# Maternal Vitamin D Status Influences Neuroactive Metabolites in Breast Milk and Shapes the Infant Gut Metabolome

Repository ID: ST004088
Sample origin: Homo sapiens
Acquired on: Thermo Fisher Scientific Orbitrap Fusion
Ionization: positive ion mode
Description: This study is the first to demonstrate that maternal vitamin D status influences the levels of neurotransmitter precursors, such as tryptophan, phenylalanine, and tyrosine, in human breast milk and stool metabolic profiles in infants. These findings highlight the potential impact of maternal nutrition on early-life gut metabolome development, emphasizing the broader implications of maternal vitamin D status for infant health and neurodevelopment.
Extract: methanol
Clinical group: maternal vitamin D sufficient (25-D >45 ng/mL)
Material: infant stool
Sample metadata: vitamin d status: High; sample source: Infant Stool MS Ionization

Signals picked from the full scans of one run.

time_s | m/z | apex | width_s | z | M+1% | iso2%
185 | 152.057 | 4.3e4 | 8 | - | - | -
185 | 360.140 | 3.8e4 | 9 | - | - | -
185 | 240.087 | 2.8e4 | 15 | - | - | -
185 | 200.972 | 4.2e4 | 25 | - | - | -
185 | 621.308 | 3.4e4 | 12 | 1 | 30 | -
185 | 131.034 | 2.8e4 | 14 | - | - | -
186 | 625.219 | 2.8e4 | 9 | - | - | -
186 | 530.207 | 5.3e4 | 20 | 1 | 21 | -
186 | 155.974 | 2.8e4 | 15 | - | - | -
186 | 137.049 | 2.7e4 | 4 | - | - | -
189 | 284.099 | 2.4e4 | 10 | - | - | -
189 | 273.084 | 1.2e5 | 8 | 1 | 11 | -
189 | 507.353 | 2.4e4 | 10 | - | - | -
190 | 138.043 | 9.9e4 | 9 | 1 | 6 | -
190 | 137.049 | 5.2e4 | 3 | - | - | -
191 | 535.260 | 1.0e5 | 16 | - | - | -
191 | 183.051 | 2.9e4 | 18 | - | - | -
192 | 203.139 | 7.2e4 | 14 | 1 | 12 | -
192 | 536.264 | 2.5e4 | 13 | - | - | -
192 | 162.058 | 2.3e4 | 13 | - | - | -
193 | 371.300 | 4.8e4 | 13 | - | - | -
193 | 351.140 | 2.2e4 | 12 | - | - | -
193 | 268.140 | 1.1e5 | 9 | 1 | 13 | -
193 | 182.086 | 2.9e4 | 10 | - | - | -
194 | 198.076 | 2.7e4 | 15 | - | - | -
195 | 119.049 | 9.7e4 | 15 | - | - | -
197 | 147.044 | 1.3e5 | 16 | - | - | -
199 | 292.103 | 6.6e4 | 16 | 1 | 13 | -
199 | 473.176 | 4.2e4 | 14 | - | - | -
200 | 552.389 | 3.0e4 | 18 | 1 | 43 | -
200 | 265.103 | 2.8e4 | 37 | - | - | -
201 | 226.119 | 6.0e4 | 14 | - | - | -
201 | 182.086 | 2.4e4 | 6 | - | - | -
202 | 186.185 | 4.7e4 | 3 | - | - | -
204 | 208.064 | 3.0e4 | 14 | - | - | -
206 | 371.300 | 4.0e4 | 6 | - | - | -
207 | 293.171 | 2.4e4 | 16 | - | - | -
208 | 423.197 | 5.3e4 | 24 | 1 | 21 | -
208 | 276.108 | 3.2e4 | 22 | - | - | -
208 | 162.113 | 2.3e4 | 30 | - | - | -
209 | 620.275 | 4.1e4 | 19 | - | - | -
209 | 164.092 | 2.9e4 | 18 | - | - | -
211 | 294.118 | 3.6e4 | 19 | - | - | -
212 | 176.092 | 4.6e4 | 26 | - | - | -
212 | 261.144 | 6.2e4 | 15 | - | - | -
213 | 229.975 | 7.8e4 | 18 | - | - | -
214 | 274.972 | 2.4e4 | 16 | - | - | -
214 | 274.092 | 1.7e5 | 30 | - | - | -
217 | 131.053 | 7.0e4 | 23 | - | - | -
217 | 282.083 | 4.4e4 | 15 | - | - | -
218 | 154.044 | 1.2e5 | 18 | 1 | 8 | -
219 | 259.092 | 1.3e5 | 18 | - | - | -
219 | 154.025 | 4.3e4 | 19 | - | - | -
219 | 154.038 | 3.6e4 | 15 | - | - | -
220 | 126.022 | 3.0e4 | 17 | - | - | -
221 | 371.300 | 5.8e4 | 15 | 1 | 21 | -
221 | 168.033 | 3.1e4 | 14 | - | - | -
224 | 233.113 | 4.5e4 | 20 | - | - | -
225 | 241.975 | 3.2e4 | 13 | - | - | -
225 | 240.109 | 2.2e4 | 15 | - | - | -
228 | 232.118 | 3.4e4 | 23 | - | - | -
229 | 371.300 | 4.9e4 | 9 | 1 | 25 | -
230 | 321.166 | 4.4e4 | 13 | - | - | -
231 | 260.160 | 1.6e5 | 20 | - | - | -
233 | 318.975 | 5.5e4 | 13 | - | - | -
235 | 235.129 | 2.9e4 | 20 | - | - | -
235 | 435.993 | 2.8e4 | 16 | - | - | -
236 | 379.134 | 5.5e4 | 16 | - | - | -
237 | 212.053 | 1.1e5 | 20 | - | - | -
238 | 479.035 | 2.7e4 | 20 | - | - | -
238 | 258.977 | 2.4e4 | 32 | - | - | -
239 | 259.030 | 3.2e4 | 24 | - | - | -
239 | 410.009 | 2.4e4 | 18 | - | - | -
240 | 362.017 | 4.5e4 | 24 | - | - | -
241 | 377.056 | 5.1e4 | 19 | 1 | 20 | -
241 | 294.976 | 3.3e4 | 20 | - | - | -
241 | 190.964 | 3.1e4 | 32 | - | - | -
241 | 213.980 | 8.7e4 | 29 | - | - | -
241 | 334.007 | 3.4e4 | 19 | - | - | -
241 | 218.959 | 1.6e5 | 31 | - | - | -
241 | 332.006 | 2.9e4 | 19 | - | - | -
242 | 215.980 | 3.3e4 | 28 | - | - | -
242 | 411.007 | 2.7e4 | 18 | - | - | -
242 | 288.984 | 2.6e4 | 21 | - | - | -
242 | 434.167 | 2.4e4 | 31 | - | - | -
243 | 291.983 | 3.6e4 | 21 | - | - | -
244 | 257.007 | 2.6e4 | 29 | - | - | -
244 | 307.982 | 7.7e4 | 27 | - | - | -
244 | 371.300 | 5.9e4 | 7 | - | - | -
245 | 292.980 | 7.8e4 | 23 | 1 | 10 | -
245 | 393.034 | 7.3e4 | 21 | - | - | -
245 | 217.155 | 6.2e4 | 30 | 1 | 12 | -
245 | 275.007 | 5.2e4 | 26 | - | - | -
246 | 409.006 | 1.5e5 | 19 | - | - | -
246 | 371.331 | 4.8e4 | 5 | - | - | -
246 | 172.953 | 2.5e4 | 26 | - | - | -
247 | 379.045 | 3.2e4 | 18 | - | - | -
248 | 235.961 | 3.8e4 | 33 | - | - | -
248 | 217.951 | 2.9e4 | 32 | - | - | -
248 | 371.300 | 5.6e4 | 3 | 1 | 22 | -
